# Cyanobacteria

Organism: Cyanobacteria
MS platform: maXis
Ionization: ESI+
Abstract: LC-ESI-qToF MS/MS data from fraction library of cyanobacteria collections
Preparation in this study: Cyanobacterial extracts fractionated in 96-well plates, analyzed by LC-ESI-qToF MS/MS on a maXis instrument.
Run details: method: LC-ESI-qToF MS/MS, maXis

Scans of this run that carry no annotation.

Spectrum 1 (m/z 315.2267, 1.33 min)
large: m/z 162.976 / 175.077 / 234.953 / 240.987 / 246.945 / 275.115 / 313.209 / 315.223
small: m/z 143.883 / 149.064 / 150.951 / 178.949 / 179.963 / 198.886 / 219.133 / 235.017 / 236.099 / 239.105 / 251.185 / 255.878 / 257.984 / 277.975

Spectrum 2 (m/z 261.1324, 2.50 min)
large: m/z 190.000 / 219.098 / 219.980 / 261.132
small: m/z 95.085 / 101.944 / 148.974 / 149.096 / 162.976 / 165.049 / 175.069 / 175.109 / 178.986 / 180.946 / 181.952 / 199.999 / 210.133 / 236.989 / 243.110 / 244.973 / 250.905 / 258.957

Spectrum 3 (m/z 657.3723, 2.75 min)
large: m/z 149.064 / 449.067 / 470.549 / 657.364
small: m/z 216.060 / 229.090 / 236.135 / 318.115 / 334.144 / 339.047 / 343.020 / 348.041 / 376.090 / 378.951 / 387.143 / 408.143 / 426.996 / 465.108 / 490.702 / 579.665 / 619.212 / 651.334

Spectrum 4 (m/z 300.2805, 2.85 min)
large: m/z 298.214 / 300.278
small: m/z 126.032 / 137.057 / 140.144 / 162.973 / 171.999 / 178.145 / 225.131 / 227.040 / 240.131 / 255.084 / 257.066 / 257.244 / 264.230 / 278.101 / 280.195 / 282.182 / 283.175 / 290.035 / 290.117 / 291.770

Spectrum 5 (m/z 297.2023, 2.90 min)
large: m/z 135.081 / 151.061 / 166.124 / 297.199
small: m/z 91.049 / 93.073 / 101.016 / 111.032 / 147.057 / 149.857 / 154.075 / 165.139 / 166.030 / 167.126 / 184.113 / 219.094 / 227.115 / 231.055 / 238.032 / 279.123 / 280.182 / 286.117

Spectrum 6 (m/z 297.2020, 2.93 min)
large: m/z 297.199
small: m/z 98.095 / 105.071 / 107.084 / 124.116 / 135.080 / 136.036 / 143.073 / 151.058 / 159.095 / 160.079 / 161.100 / 166.123 / 180.985 / 199.093 / 201.129 / 207.060 / 217.128 / 233.193 / 236.074 / 295.159 / 295.188

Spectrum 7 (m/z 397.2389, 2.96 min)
large: m/z 114.129 / 137.116 / 154.121 / 170.120 / 188.052 / 205.080 / 241.188 / 272.241 / 273.132 / 335.834 / 358.211 / 376.228 / 377.230 / 378.234 / 384.238 / 384.746 / 394.245 / 394.757 / 395.150 / 395.196 / 395.246 / 397.233

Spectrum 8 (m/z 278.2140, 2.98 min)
large: m/z 111.076 / 114.130 / 148.111 / 164.110 / 167.070 / 176.141 / 178.100 / 191.080 / 192.129 / 196.092 / 208.075 / 209.084 / 218.191 / 223.090 / 224.063 / 228.082 / 232.207 / 233.207 / 240.090 / 242.090 / 260.197 / 261.207

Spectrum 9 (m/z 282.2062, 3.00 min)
large: m/z 205.123 / 282.203
small: m/z 93.073 / 105.069 / 106.067 / 116.020 / 123.074 / 135.089 / 153.049 / 153.091 / 156.068 / 162.112 / 181.958 / 204.092 / 231.098 / 232.094 / 240.146 / 240.223 / 257.153 / 264.016 / 264.067 / 266.151

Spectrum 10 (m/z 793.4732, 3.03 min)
large: m/z 793.465
small: m/z 104.106 / 197.135 / 292.195 / 309.260 / 312.137 / 362.270 / 375.179 / 383.150 / 406.179 / 411.241 / 461.329 / 481.142 / 531.379 / 541.247 / 549.289 / 581.309 / 669.083 / 671.405 / 694.268 / 708.459 / 709.439

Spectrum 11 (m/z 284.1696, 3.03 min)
large: m/z 282.203 / 284.168
small: m/z 91.055 / 98.097 / 105.073 / 109.101 / 132.020 / 145.102 / 146.101 / 147.119 / 149.042 / 153.125 / 169.078 / 177.076 / 193.096 / 205.094 / 240.229 / 245.147 / 246.042 / 251.097 / 266.157 / 282.278

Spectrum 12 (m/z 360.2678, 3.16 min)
large: m/z 159.078 / 163.112 / 206.150 / 315.169 / 333.718 / 343.190 / 345.207 / 360.265
small: m/z 140.115 / 169.197 / 185.119 / 201.118 / 232.079 / 242.127 / 273.279 / 284.084 / 314.165 / 320.187 / 322.142 / 323.676 / 342.258 / 357.289

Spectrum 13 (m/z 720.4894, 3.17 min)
large: m/z 684.457 / 702.472 / 703.473 / 704.475 / 720.481
small: m/z 201.069 / 207.178 / 227.048 / 294.241 / 347.191 / 407.230 / 424.251 / 424.279 / 425.249 / 442.271 / 581.457 / 630.415 / 640.472 / 648.439 / 717.365 / 717.529 / 718.461

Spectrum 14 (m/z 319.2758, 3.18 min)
large: m/z 162.975 / 193.033 / 215.107 / 218.187 / 246.189 / 254.086 / 260.239 / 289.274 / 291.279 / 292.286 / 319.275
small: m/z 126.001 / 154.124 / 163.985 / 178.980 / 199.007 / 204.174 / 260.303 / 276.179 / 282.205 / 290.270 / 300.217

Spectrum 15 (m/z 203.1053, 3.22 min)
large: m/z 162.972 / 203.104
small: m/z 133.987 / 140.141 / 143.996 / 145.101 / 146.052 / 149.050 / 159.020 / 161.056 / 162.079 / 162.119 / 165.070 / 168.922 / 172.075 / 173.100 / 177.100 / 180.087 / 182.157 / 184.070 / 193.055 / 201.076

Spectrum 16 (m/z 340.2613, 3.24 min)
large: m/z 105.069 / 157.098 / 171.042 / 218.127 / 240.231 / 270.703 / 289.104 / 304.109 / 331.101 / 338.164 / 338.219
small: m/z 139.026 / 183.177 / 196.019 / 226.144 / 237.121 / 239.086 / 255.091 / 270.225 / 279.096 / 291.117 / 337.744

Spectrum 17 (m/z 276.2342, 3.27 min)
large: m/z 113.964 / 178.042 / 274.208 / 276.230
small: m/z 50.012 / 117.068 / 118.066 / 157.051 / 162.054 / 172.985 / 175.011 / 176.912 / 179.002 / 182.101 / 218.118 / 232.203 / 233.072 / 238.127 / 256.120 / 266.096 / 270.932 / 274.077

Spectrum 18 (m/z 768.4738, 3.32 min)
large: m/z 321.254 / 339.260 / 563.440 / 599.458 / 599.740 / 601.480 / 627.555 / 750.460 / 751.456 / 765.567 / 768.465
small: m/z 159.095 / 177.108 / 294.244 / 340.273 / 399.035 / 417.134 / 490.265 / 600.456 / 623.329 / 654.094 / 766.459

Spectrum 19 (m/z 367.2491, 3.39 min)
large: m/z 111.041 / 119.086 / 327.720 / 365.226 / 367.244
small: m/z 157.111 / 211.090 / 214.054 / 280.152 / 289.143 / 291.175 / 299.080 / 315.190 / 324.991 / 326.878 / 328.149 / 328.218 / 344.215 / 349.140 / 349.240 / 365.129 / 365.190

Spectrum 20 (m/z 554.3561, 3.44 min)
large: m/z 184.073 / 425.270 / 466.278 / 508.330 / 520.334 / 536.337 / 537.332 / 538.376 / 551.284 / 552.352 / 554.349
small: m/z 104.108 / 222.093 / 290.162 / 386.217 / 467.288 / 516.342 / 518.325 / 521.341 / 535.333 / 543.370 / 552.842

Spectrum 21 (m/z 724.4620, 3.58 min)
large: m/z 241.082 / 368.222 / 395.243 / 404.294 / 539.221 / 637.422 / 680.472 / 681.442 / 681.478 / 702.473 / 720.499 / 722.453 / 724.452
small: m/z 115.087 / 136.062 / 196.067 / 333.718 / 369.239 / 383.038 / 403.232 / 450.282 / 650.496

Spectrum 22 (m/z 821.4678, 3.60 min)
large: m/z 821.459
small: m/z 189.077 / 302.082 / 304.970 / 316.710 / 358.066 / 390.222 / 391.257 / 409.181 / 416.216 / 447.166 / 459.224 / 479.964 / 483.152 / 528.255 / 544.237 / 560.369 / 582.310 / 693.361 / 698.470 / 740.427 / 804.464

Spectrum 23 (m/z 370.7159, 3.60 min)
large: m/z 211.072 / 213.085 / 237.036 / 272.065 / 352.700 / 353.202 / 353.702 / 360.700 / 361.195 / 361.708 / 362.208 / 362.708 / 363.701 / 368.234 / 368.330 / 370.712
small: m/z 179.040 / 255.043 / 262.120 / 281.167 / 343.688 / 352.211

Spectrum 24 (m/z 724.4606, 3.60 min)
large: m/z 294.246 / 339.264 / 437.249 / 637.417 / 680.464 / 681.472 / 720.480 / 721.495 / 724.454
small: m/z 193.019 / 226.945 / 345.106 / 358.072 / 388.141 / 484.198 / 581.446 / 600.018 / 638.424 / 680.721 / 702.473 / 704.474 / 722.445

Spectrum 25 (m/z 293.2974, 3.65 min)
large: m/z 160.131 / 293.295
small: m/z 129.074 / 143.080 / 167.153 / 171.029 / 190.126 / 197.052 / 199.082 / 217.091 / 223.093 / 249.186 / 251.147 / 255.872 / 259.129 / 259.203 / 260.095 / 269.088 / 274.146 / 275.221 / 291.155 / 291.195

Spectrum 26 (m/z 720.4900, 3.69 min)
large: m/z 237.033 / 294.244 / 296.075 / 339.271 / 340.066 / 351.268 / 357.268 / 368.217 / 395.230 / 396.214 / 437.243 / 446.294 / 478.274 / 593.454 / 599.468 / 637.425 / 638.424 / 680.461 / 681.464 / 702.474 / 703.471 / 720.481

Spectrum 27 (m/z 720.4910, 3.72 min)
large: m/z 294.240 / 581.456 / 582.459 / 599.462 / 600.468 / 680.465 / 702.477 / 704.490 / 720.481
small: m/z 296.071 / 321.254 / 339.264 / 358.077 / 381.158 / 442.284 / 545.430 / 563.448 / 601.467 / 637.428 / 666.474 / 700.459 / 703.472

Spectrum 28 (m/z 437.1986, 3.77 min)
large: m/z 421.206 / 437.195
small: m/z 122.846 / 136.976 / 153.098 / 161.110 / 167.047 / 229.120 / 231.033 / 244.138 / 277.108 / 284.067 / 297.139 / 305.903 / 313.175 / 319.241 / 377.801 / 388.197 / 406.197 / 410.221 / 420.176 / 435.287

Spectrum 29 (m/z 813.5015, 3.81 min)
large: m/z 154.126 / 188.054 / 205.075 / 237.157 / 260.167 / 292.191 / 309.155 / 374.189 / 437.192 / 448.747 / 496.262 / 497.271 / 499.821 / 528.306 / 559.331 / 560.334 / 658.398 / 764.379 / 781.470 / 795.488 / 811.487 / 813.493

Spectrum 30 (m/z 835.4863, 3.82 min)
large: m/z 835.476
small: m/z 100.112 / 188.052 / 192.135 / 226.986 / 258.147 / 293.114 / 341.103 / 415.007 / 437.197 / 471.244 / 496.249 / 530.673 / 548.336 / 680.390 / 681.382 / 728.408 / 742.013 / 756.235 / 793.041 / 795.464 / 817.451

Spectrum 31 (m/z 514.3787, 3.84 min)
large: m/z 437.192 / 514.374
small: m/z 144.098 / 184.075 / 234.932 / 236.149 / 249.171 / 269.003 / 286.087 / 302.283 / 317.171 / 340.096 / 362.914 / 438.207 / 463.551 / 465.185 / 469.125 / 479.215 / 485.215 / 502.673 / 505.676 / 512.362

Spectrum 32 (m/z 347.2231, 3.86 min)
large: m/z 345.202 / 347.219
small: m/z 133.070 / 155.013 / 181.085 / 182.120 / 197.127 / 198.101 / 230.052 / 230.886 / 249.142 / 263.169 / 271.198 / 276.107 / 281.191 / 314.134 / 323.720 / 329.698 / 330.199 / 331.227 / 340.221 / 345.162

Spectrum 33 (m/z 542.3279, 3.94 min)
large: m/z 184.071 / 220.145 / 304.171 / 363.092 / 369.182 / 498.485 / 540.306 / 540.391 / 542.322
small: m/z 144.101 / 173.128 / 213.115 / 237.164 / 318.100 / 405.057 / 444.678 / 481.166 / 498.990 / 500.907 / 505.398 / 524.308 / 539.264

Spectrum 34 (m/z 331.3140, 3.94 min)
large: m/z 297.145 / 331.311
small: m/z 101.058 / 123.116 / 157.101 / 161.059 / 182.104 / 192.096 / 207.172 / 225.083 / 231.098 / 246.192 / 252.041 / 253.179 / 259.005 / 261.145 / 265.969 / 281.186 / 285.874 / 286.265 / 316.257 / 329.288

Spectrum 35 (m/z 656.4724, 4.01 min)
large: m/z 155.063 / 379.246 / 638.457 / 653.471 / 656.465
small: m/z 138.036 / 198.067 / 214.098 / 258.179 / 361.227 / 362.238 / 397.254 / 577.276 / 585.416 / 602.438 / 620.441 / 621.444 / 639.457 / 640.455 / 653.221 / 654.476 / 654.873

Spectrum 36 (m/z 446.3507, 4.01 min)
large: m/z 144.103 / 236.144 / 446.348
small: m/z 105.066 / 140.962 / 161.093 / 163.114 / 183.894 / 213.118 / 218.144 / 236.089 / 248.875 / 257.980 / 289.087 / 291.127 / 324.235 / 347.205 / 361.108 / 375.244 / 398.188 / 406.897 / 443.216

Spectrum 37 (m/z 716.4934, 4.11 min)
large: m/z 716.486
small: m/z 185.086 / 202.077 / 215.084 / 241.061 / 276.225 / 371.172 / 392.916 / 397.271 / 420.269 / 421.249 / 438.282 / 439.263 / 440.273 / 456.291 / 457.263 / 662.441 / 680.454 / 698.470 / 699.483 / 714.454 / 714.540

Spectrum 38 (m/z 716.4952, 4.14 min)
large: m/z 194.190 / 198.055 / 271.158 / 276.236 / 294.238 / 421.252 / 422.251 / 440.268 / 450.188 / 455.274 / 456.287 / 464.253 / 474.314 / 482.278 / 602.770 / 644.434 / 663.471 / 680.466 / 681.464 / 698.471 / 699.178 / 714.300

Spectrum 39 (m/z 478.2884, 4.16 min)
large: m/z 104.104 / 144.076 / 165.090 / 196.078 / 199.121 / 210.114 / 310.104 / 315.715 / 329.076 / 348.218 / 369.047 / 392.261 / 434.277 / 437.181 / 446.779 / 457.200 / 459.740 / 467.238 / 468.286 / 475.279 / 475.788 / 475.913

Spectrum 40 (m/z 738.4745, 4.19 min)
large: m/z 538.293 / 736.450 / 738.469
small: m/z 155.074 / 164.204 / 188.046 / 280.192 / 316.211 / 321.264 / 437.352 / 458.858 / 486.381 / 496.290 / 497.274 / 530.095 / 537.283 / 539.292 / 540.307 / 624.925 / 661.700 / 678.387 / 700.981

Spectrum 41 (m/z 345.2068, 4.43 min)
large: m/z 163.070 / 225.098 / 233.114 / 269.148 / 286.949 / 290.103 / 333.242 / 343.188 / 345.204
small: m/z 105.071 / 125.062 / 166.968 / 185.078 / 185.130 / 196.912 / 217.108 / 223.156 / 257.061 / 318.711 / 323.684 / 333.885 / 335.229

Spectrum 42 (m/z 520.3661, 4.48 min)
large: m/z 184.074 / 520.362
small: m/z 91.055 / 220.145 / 236.148 / 245.147 / 360.677 / 367.379 / 367.864 / 378.897 / 388.860 / 392.006 / 427.194 / 441.307 / 452.439 / 458.163 / 468.156 / 494.341 / 496.849 / 498.985 / 502.321 / 503.650

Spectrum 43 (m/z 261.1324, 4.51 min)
large: m/z 222.006 / 261.131
small: m/z 101.950 / 109.105 / 131.082 / 139.026 / 147.110 / 162.969 / 166.084 / 180.983 / 193.082 / 204.938 / 206.265 / 213.112 / 214.914 / 219.935 / 224.916 / 228.951 / 250.139 / 259.078 / 259.124 / 259.152

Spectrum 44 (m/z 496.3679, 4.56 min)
large: m/z 496.361
small: m/z 104.103 / 144.101 / 151.115 / 159.118 / 184.073 / 222.021 / 226.953 / 236.148 / 238.969 / 366.708 / 367.165 / 384.917 / 410.688 / 415.246 / 430.866 / 439.753 / 453.120 / 478.282 / 480.858 / 494.257 / 494.339

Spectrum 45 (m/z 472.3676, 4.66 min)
large: m/z 236.148 / 469.352 / 472.363
small: m/z 104.110 / 235.093 / 258.134 / 271.084 / 278.038 / 342.191 / 346.905 / 368.032 / 382.271 / 382.403 / 390.297 / 392.254 / 410.019 / 422.501 / 437.244 / 447.832 / 454.348 / 455.212 / 468.355

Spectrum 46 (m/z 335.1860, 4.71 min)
large: m/z 333.326 / 335.184
small: m/z 105.109 / 131.084 / 134.929 / 149.098 / 151.117 / 197.022 / 201.900 / 203.095 / 214.913 / 250.914 / 251.074 / 256.917 / 269.006 / 269.895 / 273.977 / 300.934 / 313.020 / 315.212 / 318.874 / 332.715

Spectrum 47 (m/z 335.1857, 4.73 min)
large: m/z 333.325 / 335.182
small: m/z 152.958 / 159.125 / 162.977 / 169.197 / 181.020 / 233.114 / 233.789 / 246.942 / 258.947 / 267.113 / 275.132 / 277.185 / 281.132 / 308.103 / 311.251 / 315.236 / 316.207 / 332.181 / 333.199 / 333.261

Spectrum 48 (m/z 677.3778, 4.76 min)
large: m/z 335.179 / 515.316 / 677.372
small: m/z 293.053 / 310.907 / 315.278 / 387.213 / 421.131 / 516.320 / 517.335 / 554.851 / 557.987 / 579.047 / 582.135 / 595.784 / 608.703 / 616.155 / 623.016 / 626.717 / 666.907 / 671.881 / 674.882

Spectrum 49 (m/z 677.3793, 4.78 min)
large: m/z 335.182 / 515.314 / 677.372
small: m/z 133.088 / 157.009 / 165.093 / 199.049 / 220.931 / 292.882 / 317.164 / 347.101 / 353.138 / 365.201 / 369.208 / 412.193 / 413.265 / 416.715 / 516.313 / 529.137 / 577.567 / 577.663 / 589.379

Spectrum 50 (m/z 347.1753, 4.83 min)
large: m/z 345.203 / 347.171
small: m/z 98.974 / 129.060 / 147.030 / 158.995 / 195.098 / 235.173 / 251.185 / 266.144 / 272.004 / 274.056 / 295.183 / 295.915 / 306.881 / 309.123 / 313.222 / 327.198 / 331.226 / 331.253 / 333.231 / 345.320

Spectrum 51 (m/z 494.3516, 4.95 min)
large: m/z 104.109 / 111.123 / 138.098 / 165.021 / 184.073 / 196.128 / 237.221 / 261.091 / 269.115 / 383.209 / 391.292 / 392.146 / 407.276 / 408.276 / 463.278 / 468.302 / 471.747 / 486.228 / 491.263 / 491.753 / 492.320 / 492.361

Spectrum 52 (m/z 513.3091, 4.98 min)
large: m/z 469.220 / 513.303
small: m/z 177.116 / 184.078 / 192.952 / 203.027 / 204.038 / 225.107 / 236.159 / 246.129 / 284.684 / 308.997 / 349.136 / 369.694 / 387.251 / 391.186 / 404.095 / 455.198 / 479.784 / 488.846 / 510.758 / 511.244

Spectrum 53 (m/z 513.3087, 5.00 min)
large: m/z 338.270 / 513.303
small: m/z 159.075 / 164.921 / 205.128 / 215.016 / 306.895 / 327.979 / 339.282 / 367.222 / 399.229 / 433.199 / 433.298 / 434.213 / 445.950 / 446.238 / 469.214 / 469.229 / 474.975 / 491.199 / 497.252 / 498.820

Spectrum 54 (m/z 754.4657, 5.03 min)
large: m/z 188.054 / 196.133 / 205.081 / 374.187 / 559.329 / 560.335 / 561.337 / 751.465 / 754.458
small: m/z 149.132 / 206.091 / 243.945 / 245.062 / 261.123 / 325.070 / 381.162 / 408.263 / 415.225 / 513.303 / 543.272 / 722.418 / 752.469

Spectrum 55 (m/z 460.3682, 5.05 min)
large: m/z 236.149 / 460.362
small: m/z 166.091 / 177.110 / 191.027 / 195.123 / 213.112 / 242.976 / 282.178 / 284.214 / 285.229 / 288.856 / 299.252 / 337.111 / 343.145 / 362.220 / 394.219 / 403.288 / 421.985 / 429.149 / 440.270 / 443.206

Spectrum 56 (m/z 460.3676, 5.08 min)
large: m/z 129.053 / 236.148 / 237.150 / 460.363
small: m/z 141.056 / 160.991 / 182.111 / 218.144 / 224.107 / 238.081 / 295.213 / 301.283 / 308.854 / 377.193 / 415.270 / 423.236 / 443.363 / 454.307 / 457.383 / 458.239 / 458.381 / 458.750

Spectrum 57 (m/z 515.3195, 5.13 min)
large: m/z 104.105 / 146.982 / 313.273 / 314.277 / 457.276 / 459.246 / 460.252 / 464.258 / 513.306
small: m/z 114.085 / 253.011 / 275.250 / 318.033 / 381.955 / 383.162 / 395.184 / 414.212 / 431.267 / 458.734 / 479.894 / 502.132 / 509.347

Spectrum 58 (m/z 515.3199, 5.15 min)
large: m/z 104.106 / 146.982 / 239.243 / 313.272 / 415.209 / 457.267 / 459.248 / 460.252 / 467.772 / 493.257 / 507.319 / 511.325 / 513.306 / 515.314
small: m/z 240.094 / 299.200 / 302.089 / 334.704 / 429.200 / 464.545 / 485.779 / 496.334

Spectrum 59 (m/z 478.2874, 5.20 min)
large: m/z 478.283
small: m/z 149.086 / 165.088 / 166.094 / 177.111 / 190.121 / 199.123 / 209.113 / 221.137 / 282.171 / 379.284 / 395.277 / 411.235 / 422.748 / 424.425 / 458.794 / 466.761 / 467.289 / 475.272 / 475.804 / 476.303 / 476.785

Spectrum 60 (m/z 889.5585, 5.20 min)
large: m/z 236.135 / 601.257 / 889.550
small: m/z 156.984 / 184.071 / 216.923 / 222.098 / 226.950 / 278.220 / 301.200 / 339.256 / 354.253 / 413.051 / 416.362 / 469.146 / 518.311 / 579.291 / 675.880 / 754.216 / 764.406 / 821.437 / 825.983
